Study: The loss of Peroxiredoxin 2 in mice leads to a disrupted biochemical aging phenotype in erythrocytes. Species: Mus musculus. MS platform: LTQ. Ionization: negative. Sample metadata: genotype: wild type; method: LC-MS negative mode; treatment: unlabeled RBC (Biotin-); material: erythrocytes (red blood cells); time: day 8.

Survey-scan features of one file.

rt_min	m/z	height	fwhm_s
0.68	127.1	9.6e4	2
0.68	266.8	6.4e4	3
0.68	466.3	4.9e4	2
0.68	649.3	4.5e4	2
0.68	434.5	4.4e4	2
0.68	250.8	4.4e4	3
0.68	634.3	4.1e4	2
0.68	428.6	3.9e4	2
0.68	633.3	3.7e4	2
0.68	488.6	3.3e4	2
0.68	334.6	3.3e4	4
0.68	498.4	3.2e4	2
0.68	612.2	3.2e4	3
0.68	456.7	3.1e4	4
0.68	282.7	3.1e4	4
0.68	693.2	3.0e4	3
0.68	404.7	2.8e4	3
0.68	459.8	2.8e4	3
0.68	484.7	2.8e4	3
0.68	624.6	2.7e4	4
0.68	641.8	2.7e4	4
0.68	524.6	2.6e4	3
0.68	444.4	2.6e4	3
0.68	646.3	2.5e4	3
0.68	532.9	2.5e4	5
0.68	555.6	2.5e4	5
0.68	504.5	2.4e4	2
0.68	522.9	2.4e4	4
0.68	588.0	2.4e4	2
0.68	474.7	2.4e4	4
0.68	505.6	2.3e4	3
0.68	493.5	2.3e4	2
0.68	608.4	2.2e4	3
0.68	446.5	2.2e4	2
0.68	614.3	2.2e4	3
0.68	346.7	2.2e4	3
0.68	605.8	2.2e4	4
0.68	628.3	2.2e4	1
0.68	654.5	2.1e4	3
0.68	582.7	2.1e4	2
0.68	689.3	2.1e4	2
0.68	480.6	2.1e4	3
0.68	615.4	2.1e4	3
0.68	647.5	2.1e4	3
0.68	427.6	2.1e4	4
0.68	430.7	2.0e4	2
0.68	607.5	2.0e4	2
0.68	442.2	2.0e4	2
0.68	620.5	2.0e4	3
0.68	542.6	2.0e4	5
0.68	617.4	1.9e4	3
0.68	462.8	1.8e4	2
0.68	548.5	1.8e4	4
0.68	500.7	1.8e4	4
0.68	644.3	1.7e4	6
0.68	240.8	1.7e4	3
0.68	606.7	1.7e4	5
0.68	336.6	1.7e4	3
0.68	483.7	1.7e4	4
0.68	487.7	1.7e4	3
0.68	543.8	1.7e4	5
0.68	665.3	1.7e4	2
0.68	327.0	1.7e4	5
0.68	599.2	1.7e4	2
0.68	601.8	1.6e4	5
0.68	416.8	1.6e4	4
0.68	511.8	1.6e4	5
0.68	445.5	1.6e4	5
0.68	521.7	1.6e4	3
0.69	145.0	4.5e5	5
0.69	161.0	3.6e5	5
0.69	244.8	2.2e5	4
0.69	344.6	1.1e5	2
0.69	173.0	9.1e4	2
0.69	328.6	9.1e4	2
0.69	301.6	9.0e4	1
0.69	260.8	8.9e4	2
0.69	366.6	8.0e4	2
0.69	350.5	7.0e4	2
0.69	604.1	5.7e4	2
0.69	450.6	5.0e4	2
0.69	388.7	4.5e4	2
0.69	626.2	4.1e4	2
0.69	163.0	3.8e4	5
0.69	272.8	3.7e4	2
0.69	256.8	3.6e4	2
0.69	652.3	3.5e4	2
0.69	360.6	3.3e4	3
0.69	382.6	3.3e4	3
0.69	458.7	3.2e4	2
0.69	573.1	3.1e4	2
0.69	129.1	3.1e4	5
0.69	246.9	3.0e4	4
0.69	656.2	2.8e4	4
0.69	566.3	2.8e4	4
0.69	482.5	2.7e4	3
0.69	631.2	2.7e4	3
0.69	582.0	2.4e4	3
0.69	642.3	2.4e4	4
0.69	492.5	2.4e4	2
0.69	610.5	2.4e4	5
0.69	472.6	2.4e4	3
0.69	700.6	2.3e4	4
0.69	672.3	2.3e4	4
0.69	533.6	2.3e4	3
0.69	475.8	2.2e4	5
0.69	648.2	2.2e4	3
0.69	312.7	2.2e4	5
0.69	637.8	2.2e4	4
0.69	262.8	2.2e4	4
0.69	577.6	2.1e4	2
0.69	104.2	2.1e4	3
0.69	600.4	2.1e4	3
0.69	545.5	2.1e4	4
0.69	677.1	2.1e4	3
0.69	440.7	2.0e4	3
0.69	677.9	2.0e4	2
0.69	621.5	2.0e4	2
0.69	549.1	2.0e4	5
0.69	447.8	2.0e4	4
0.69	673.4	2.0e4	5
0.69	606.2	1.9e4	4
0.69	632.5	1.9e4	3
0.69	452.5	1.8e4	2
0.69	916.9	1.8e4	2
0.69	525.6	1.8e4	3
0.69	535.4	1.8e4	3
0.69	674.5	1.8e4	2
0.69	583.4	1.8e4	2
0.69	362.5	1.7e4	2
0.69	805.5	1.7e4	3
0.69	598.5	1.7e4	2
0.69	703.5	1.7e4	4
0.69	478.7	1.7e4	4
0.69	470.7	1.7e4	5
0.69	419.8	1.7e4	3
0.69	660.3	1.7e4	3
0.69	669.0	1.6e4	4
0.70	179.0	1.7e5	2
0.70	189.0	5.1e4	3
0.70	565.8	3.2e4	3
0.70	596.4	2.8e4	2
0.70	468.5	2.7e4	5
0.70	497.5	2.6e4	2
0.70	553.6	2.6e4	3
0.70	571.8	2.5e4	4
0.70	700.2	2.3e4	4
0.70	529.8	2.2e4	4
0.70	538.9	2.1e4	5
0.70	767.7	2.0e4	3
0.70	368.7	1.9e4	5
0.70	631.5	1.9e4	4
0.70	659.4	1.9e4	3
0.70	680.4	1.8e4	3
0.70	653.0	1.8e4	5
0.70	530.7	1.8e4	2
0.70	585.8	1.7e4	2
0.70	413.9	1.7e4	4
0.70	288.8	1.7e4	4
0.70	593.5	1.7e4	4
0.70	882.9	1.7e4	3
0.70	693.5	1.7e4	4
0.70	523.5	1.6e4	3
0.70	592.6	1.6e4	3
0.70	671.5	1.6e4	3
0.70	150.9	8.0e5	4
0.70	135.0	1.7e5	5
0.70	212.5	5.3e4	2
0.70	426.0	4.7e4	2
0.70	122.1	4.6e4	4
0.70	453.6	3.6e4	4
0.70	491.5	3.1e4	2
0.70	313.9	2.9e4	4
0.70	284.9	2.7e4	4
0.70	554.5	2.6e4	4
0.70	275.1	2.5e4	3
0.70	537.7	2.5e4	4
0.70	252.0	2.5e4	4
0.70	556.5	2.4e4	4
0.70	494.9	2.4e4	4
0.70	594.6	2.3e4	5
0.70	567.9	2.2e4	3
0.70	684.0	2.1e4	3
0.70	751.1	2.0e4	2
0.70	679.0	2.0e4	4
0.70	512.3	2.0e4	4
0.70	559.7	2.0e4	3
0.70	840.8	2.0e4	4
0.70	745.7	1.9e4	4
0.70	662.1	1.8e4	4
0.70	719.6	1.7e4	3
0.70	688.0	1.7e4	3
0.70	572.3	1.7e4	4
0.70	455.7	1.7e4	4
0.70	437.8	1.6e4	5
0.71	186.1	1.0e6	3
0.71	185.2	2.3e5	3
0.71	270.0	1.6e5	4
0.71	276.1	1.2e5	3
0.71	232.1	1.1e5	3
0.71	373.0	1.0e5	2
0.71	222.1	5.2e4	5
0.71	229.9	4.1e4	3
0.71	453.1	3.4e4	3
0.71	124.2	3.3e4	5
0.71	291.9	3.2e4	3
0.71	184.2	2.9e4	5
0.71	298.0	2.7e4	3
0.71	331.8	2.6e4	3
0.71	224.1	2.5e4	3
0.71	569.6	2.2e4	5
0.71	675.3	2.1e4	3
0.71	183.1	2.0e4	3
0.71	407.9	1.8e4	6
0.71	824.1	1.8e4	3
0.71	546.7	1.7e4	3
0.71	872.9	1.7e4	2
0.71	573.7	1.6e4	3
0.71	636.1	1.6e4	4
0.71	509.7	1.6e4	5
0.71	697.6	1.6e4	4
0.72	107.0	1.6e5	86
0.72	285.9	1.2e5	4
0.72	269.3	6.2e4	4
0.72	395.0	3.6e4	3
0.72	469.7	3.5e4	4
0.72	354.0	3.4e4	6
0.72	372.0	2.7e4	5
0.72	510.7	2.5e4	2
0.72	616.5	2.4e4	4
0.72	685.1	2.1e4	4
0.72	391.7	2.0e4	3
0.72	640.8	2.0e4	3
0.72	246.0	1.9e4	6
0.72	323.9	1.7e4	5
0.72	492.8	1.7e4	2
0.72	327.7	1.7e4	4
0.72	411.0	5.7e4	3
0.72	369.8	4.8e4	3
0.72	268.0	4.3e4	3
0.72	353.6	2.6e4	3
0.72	385.8	2.3e4	4
0.72	485.7	2.1e4	4
0.72	491.7	2.0e4	2
0.73	106.4	5.2e4	5
0.73	128.1	3.6e4	2
0.73	178.2	3.1e4	3
0.73	260.2	2.0e4	5
0.73	366.0	1.6e4	2
0.75	149.0	5.3e4	4
0.75	429.0	1.7e4	2
0.76	154.1	2.3e4	3
0.77	328.1	6.3e4	2
0.77	130.1	2.9e4	3
0.77	306.1	9.2e5	2
0.77	344.0	5.6e4	2
0.77	612.8	4.1e4	2
0.77	355.1	4.0e4	3
0.77	152.8	2.8e4	3
0.78	207.8	4.3e4	2
0.78	409.1	3.3e4	2
0.78	225.9	2.1e4	3
0.78	114.1	1.6e4	3
0.80	346.1	1.8e5	3
0.82	228.0	2.5e5	3
0.82	457.0	3.1e4	2
0.82	311.9	1.8e4	2
0.95	263.8	9.0e4	3
0.98	122.3	2.2e4	4
1.11	151.0	3.3e5	3
1.23	168.0	6.7e4	2
1.23	455.0	5.4e4	2
1.23	229.7	1.8e4	2
1.26	135.0	3.8e4	2
1.32	661.8	5.0e5	1
1.38	243.1	1.9e4	2
1.40	133.1	7.8e5	2
1.40	218.1	9.0e4	2
1.40	194.9	3.1e4	2
1.40	179.0	2.3e4	3
1.41	130.2	1.7e4	2
1.53	138.1	4.8e4	2
1.71	121.1	5.2e4	15
1.81	435.0	2.7e4	2
1.89	172.1	5.3e5	2
1.89	233.9	1.7e4	2
1.90	171.4	6.3e4	2
2.15	208.1	1.9e6	2
2.15	417.0	2.2e5	2
2.15	254.0	6.8e4	2
2.15	625.8	5.6e4	2
2.15	624.8	2.6e4	2
2.23	359.1	2.0e4	2
2.31	106.5	2.2e4	4
2.66	122.9	1.1e5	233
2.88	274.9	1.8e4	2
2.89	261.7	2.8e4	2
2.90	198.1	2.6e6	2
2.90	200.1	7.8e5	2
2.90	396.8	1.3e5	2
2.90	259.6	9.2e4	2
2.90	398.8	8.0e4	2
2.90	234.0	2.4e4	3
2.90	396.1	1.7e4	3
2.91	243.8	3.1e4	3
3.13	242.0	4.3e5	2
3.13	244.0	4.0e5	2
3.13	486.7	3.4e4	2
3.13	303.6	2.2e4	2
3.13	484.6	2.0e4	2
3.13	305.5	1.8e4	2
3.13	488.7	1.6e4	3
3.54	106.5	2.0e4	6
3.63	106.5	2.5e4	10
3.67	143.2	2.6e4	3
4.01	106.4	2.4e4	17
4.07	158.3	3.3e6	3
4.07	157.5	7.3e5	2
4.07	204.1	2.5e4	3
4.07	219.9	1.9e4	1
4.07	156.5	5.0e4	3
4.10	604.1	2.7e4	4
4.11	664.3	3.0e4	2
4.12	143.2	1.6e5	3
4.24	106.4	2.2e4	7
4.39	512.2	1.1e5	2
4.39	228.9	2.9e4	6
4.46	347.9	9.1e4	2
4.46	361.9	1.9e4	2
4.49	106.4	2.6e4	7
4.62	157.2	8.2e4	2
4.66	293.1	2.5e5	2
4.70	243.2	2.8e5	2
4.72	375.0	2.3e4	2
4.75	305.1	4.2e4	2
4.76	145.0	5.1e4	125
4.81	424.8	4.5e4	2
4.81	362.9	2.0e4	2
4.82	311.1	2.1e4	2
4.84	299.2	2.1e4	2
4.86	313.2	6.1e4	2
4.87	106.3	3.2e4	6
4.94	190.3	6.2e6	2
4.94	188.5	1.5e5	2
4.94	236.1	3.9e4	2
4.94	381.1	3.0e4	2
4.94	187.3	2.8e4	2
4.94	257.1	2.6e4	2
4.94	250.9	1.7e4	3
4.96	171.2	5.5e4	2
4.97	297.2	8.4e4	2
4.99	106.0	1.8e4	5
5.01	645.0	4.0e4	2
5.02	474.7	7.7e4	2
5.02	412.8	3.9e4	2
5.02	339.3	1.9e4	2
5.06	407.3	2.4e4	2
5.06	211.1	1.7e4	2
5.07	279.3	3.1e4	2
5.07	291.9	2.3e4	2
5.08	271.2	3.9e4	2
5.08	330.2	1.8e4	2
5.08	339.2	5.7e4	2
5.08	299.1	1.7e4	2
5.10	269.2	1.9e4	3
5.11	377.7	2.1e4	2
5.11	341.2	2.2e4	2
5.12	277.1	2.2e5	2
5.12	338.8	1.0e5	1
5.14	149.2	3.5e4	2
5.14	194.2	2.5e4	2
5.14	249.2	1.1e5	2
5.14	310.9	5.2e4	1
5.15	742.1	5.9e4	2
5.15	375.9	2.1e4	1
5.16	325.2	1.8e4	1
5.18	367.3	5.1e4	3
5.18	726.2	3.6e4	3
5.19	372.8	2.5e4	8
5.20	402.2	2.0e4	2
5.21	584.1	1.1e5	8
5.21	598.0	9.1e4	7
5.21	222.4	2.3e4	2
5.22	381.3	2.6e5	2
5.22	199.2	3.1e5	2
5.23	330.7	3.4e4	3
5.23	478.0	2.7e4	4
5.23	367.3	1.7e4	1
5.24	646.1	2.1e5	2
5.24	632.1	4.7e4	1
5.24	322.5	3.1e4	2
5.24	315.4	1.8e4	2
5.25	412.9	1.3e5	2
5.25	474.4	6.1e4	2
5.25	269.3	3.2e4	2
5.25	488.5	2.9e4	4
5.25	443.9	1.9e4	2
5.25	456.5	9.5e5	2
5.25	455.5	8.7e4	3
5.25	395.3	3.4e4	3
